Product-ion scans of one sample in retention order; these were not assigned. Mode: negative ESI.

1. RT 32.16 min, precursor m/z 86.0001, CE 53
72.3324 | 37 / 86.0002 | 1000.

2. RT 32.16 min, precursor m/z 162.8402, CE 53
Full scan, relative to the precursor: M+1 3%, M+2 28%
61.9884 | 1000 / 88.1203 | 24 / 91.9917 | 59 / 106.8928 | 27 / 119.8732 | 31 / 162.8404 | 222.

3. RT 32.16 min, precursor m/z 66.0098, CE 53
54.6642 | 10 / 62.5439 | 12 / 66.0098 | 1000.

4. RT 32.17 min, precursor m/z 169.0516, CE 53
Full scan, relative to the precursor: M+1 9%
57.0343 | 767 / 79.9579 | 741 / 83.0145 | 1000 / 91.9922 | 970 / 135.0359 | 747.

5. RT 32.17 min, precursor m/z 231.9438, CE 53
53.0236 | 45 / 56.9117 | 49 / 58.0551 | 62 / 61.9883 | 1000 / 91.9922 | 74 / 99.9267 | 190 / 103.0980 | 54 / 137.1147 | 57 / 141.9210 | 54 / 144.9850 | 53 / 188.9073 | 78.

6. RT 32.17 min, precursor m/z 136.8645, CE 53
65.9986 | 259 / 91.9907 | 177 / 93.0353 | 280 / 123.1434 | 171 / 136.8643 | 1000.

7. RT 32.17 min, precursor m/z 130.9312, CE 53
61.6727 | 591 / 86.9410 | 1000 / 89.5979 | 805.

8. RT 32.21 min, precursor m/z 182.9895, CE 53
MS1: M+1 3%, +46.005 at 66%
68.9958 | 1000 / 112.9871 | 268.

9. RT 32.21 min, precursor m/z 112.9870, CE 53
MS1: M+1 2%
68.9959 | 1000 / 112.9872 | 38.

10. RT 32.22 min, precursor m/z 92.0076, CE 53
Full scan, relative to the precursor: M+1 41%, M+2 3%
59.9219 | 1000.

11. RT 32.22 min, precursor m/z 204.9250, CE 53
61.9883 | 1000 / 75.0140 | 99 / 91.9912 | 186 / 119.9488 | 123 / 185.0890 | 95.

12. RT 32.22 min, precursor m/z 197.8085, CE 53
61.9883 | 1000 / 91.9915 | 886 / 96.9612 | 266 / 162.8409 | 592 / 165.0926 | 313 / 197.8090 | 519.

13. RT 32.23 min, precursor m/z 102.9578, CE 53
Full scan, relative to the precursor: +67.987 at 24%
59.0138 | 467 / 59.9929 | 381 / 60.5293 | 445 / 61.9884 | 1000 / 89.1647 | 472.

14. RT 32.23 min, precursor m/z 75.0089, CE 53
53.7215 | 205 / 55.7051 | 228 / 57.5251 | 201 / 59.0102 | 216 / 63.2696 | 219 / 64.7026 | 221 / 71.8324 | 212 / 75.0091 | 1000.

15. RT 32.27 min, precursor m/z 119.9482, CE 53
61.9884 | 1000 / 71.8381 | 10 / 119.9486 | 15.

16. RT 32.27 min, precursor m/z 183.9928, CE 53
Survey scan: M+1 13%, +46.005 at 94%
68.9959 | 1000 / 69.9992 | 541 / 71.9417 | 27 / 91.9891 | 41 / 91.9942 | 32 / 112.9872 | 70 / 113.9901 | 242.

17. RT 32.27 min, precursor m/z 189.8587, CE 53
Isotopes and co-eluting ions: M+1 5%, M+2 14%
61.9883 | 1000 / 85.9041 | 87 / 91.9909 | 187 / 132.9306 | 87 / 139.8195 | 87 / 143.8666 | 356 / 161.8771 | 291.

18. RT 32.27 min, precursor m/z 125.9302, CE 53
53.0753 | 180 / 65.9988 | 486 / 91.9894 | 547 / 113.1321 | 266 / 117.0914 | 234 / 125.9304 | 1000.

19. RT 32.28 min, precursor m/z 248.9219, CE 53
61.9884 | 779 / 71.9591 | 371 / 91.9921 | 717 / 99.9273 | 1000 / 118.0392 | 415 / 217.0789 | 515.

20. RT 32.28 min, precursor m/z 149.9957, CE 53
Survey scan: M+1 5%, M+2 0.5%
60.3920 | 338 / 62.5426 | 303 / 64.4531 | 337 / 67.4972 | 344 / 75.5220 | 434 / 77.2577 | 332 / 82.3186 | 389 / 91.9923 | 1000 / 100.8147 | 355 / 112.0574 | 489 / 126.2394 | 440.

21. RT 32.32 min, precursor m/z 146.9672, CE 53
61.9883 | 1000.

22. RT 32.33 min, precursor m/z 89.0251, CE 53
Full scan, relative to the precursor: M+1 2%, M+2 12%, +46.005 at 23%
51.3097 | 69 / 55.3542 | 97 / 58.4201 | 70 / 62.2821 | 79 / 64.7908 | 67 / 70.4129 | 77 / 71.2504 | 78 / 76.4613 | 73 / 79.1373 | 89 / 89.0251 | 1000.

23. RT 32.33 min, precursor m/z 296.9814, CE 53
56.3706 | 110 / 62.1988 | 122 / 63.1226 | 128 / 68.9960 | 1000 / 83.3937 | 127 / 104.5015 | 128 / 104.5086 | 129 / 119.0517 | 269 / 149.4531 | 128 / 160.6036 | 135 / 163.4773 | 126 / 183.0130 | 381 / 278.6678 | 154.

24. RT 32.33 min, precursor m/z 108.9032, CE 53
53.7688 | 789 / 55.1350 | 836 / 68.4663 | 1000 / 69.8937 | 910.

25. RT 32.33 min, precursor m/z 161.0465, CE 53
58.0083 | 476 / 74.0314 | 431 / 91.9894 | 1000 / 98.0762 | 520 / 117.0241 | 535 / 147.0030 | 519.

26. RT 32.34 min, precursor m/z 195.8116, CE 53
91.9894 | 513 / 108.1840 | 311 / 160.8434 | 1000.

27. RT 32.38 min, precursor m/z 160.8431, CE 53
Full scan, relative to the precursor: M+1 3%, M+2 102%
55.1313 | 101 / 64.4130 | 113 / 67.8956 | 117 / 70.4628 | 107 / 91.9896 | 140 / 126.3547 | 110 / 160.8436 | 1000.

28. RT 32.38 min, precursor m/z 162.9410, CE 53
53.0233 | 23 / 61.9883 | 1000 / 79.9946 | 24 / 91.9926 | 29 / 118.9936 | 25.

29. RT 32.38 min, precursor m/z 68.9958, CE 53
52.8207 | 926 / 53.3459 | 960 / 54.2364 | 849 / 59.1420 | 891 / 64.4344 | 1000.

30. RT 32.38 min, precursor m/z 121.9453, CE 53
61.9883 | 1000 / 63.9927 | 26 / 72.0502 | 27 / 94.0306 | 44 / 112.9419 | 25 / 113.9227 | 29.

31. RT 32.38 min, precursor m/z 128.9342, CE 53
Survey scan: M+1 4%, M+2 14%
52.7407 | 79 / 53.0732 | 74 / 54.5236 | 79 / 84.9437 | 1000 / 103.6189 | 90 / 104.6647 | 94 / 110.6233 | 90.

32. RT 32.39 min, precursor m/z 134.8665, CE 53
51.0154 | 45 / 65.9146 | 58 / 82.8857 | 62 / 91.9900 | 71 / 92.0264 | 153 / 99.9269 | 173 / 115.9947 | 61 / 134.8668 | 1000.

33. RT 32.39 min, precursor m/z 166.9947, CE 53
55.9110 | 120 / 68.9957 | 1000 / 91.9918 | 297 / 101.1187 | 179 / 158.9422 | 180.

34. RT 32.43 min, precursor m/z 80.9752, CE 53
57.2126 | 884 / 64.6870 | 904 / 66.0283 | 813 / 67.3345 | 1000 / 75.9896 | 954.

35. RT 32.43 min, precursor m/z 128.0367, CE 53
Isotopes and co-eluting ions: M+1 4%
64.6352 | 124 / 79.9505 | 125 / 91.9922 | 228 / 114.1765 | 149 / 116.8285 | 167 / 128.0368 | 1000.

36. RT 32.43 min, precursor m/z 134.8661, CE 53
92.0263 | 143 / 99.9267 | 157 / 134.8668 | 1000.

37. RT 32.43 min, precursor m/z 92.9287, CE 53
64.0066 | 338 / 65.0146 | 1000 / 65.9986 | 593 / 90.9403 | 256 / 92.9290 | 954.

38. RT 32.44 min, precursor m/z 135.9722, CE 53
61.9884 | 1000 / 80.9657 | 59 / 91.9894 | 65 / 101.9603 | 58 / 135.9724 | 202.

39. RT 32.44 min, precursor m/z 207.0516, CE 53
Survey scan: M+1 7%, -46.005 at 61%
61.9884 | 1000 / 67.2460 | 237 / 67.3313 | 228 / 75.7395 | 266 / 82.4107 | 231 / 85.2983 | 234 / 91.9919 | 775 / 105.6713 | 310 / 168.7581 | 300 / 194.0600 | 273.

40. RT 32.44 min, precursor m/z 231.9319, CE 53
61.9883 | 1000 / 106.0403 | 53 / 147.1533 | 71 / 187.8094 | 63 / 191.8169 | 57.

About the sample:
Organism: Mus musculus
MS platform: Thermo Q Exactive Orbitrap
Material: duodenum intestinal content
Time: 4 h after injection
Treatment: vehicle (saline)
This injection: treatment group: Vehicle; sample source: Intestinal content; chromatography: HILIC; Merck SeQuant ZIC-HILIC (150 x 2.1 mm, 5 µm)
Data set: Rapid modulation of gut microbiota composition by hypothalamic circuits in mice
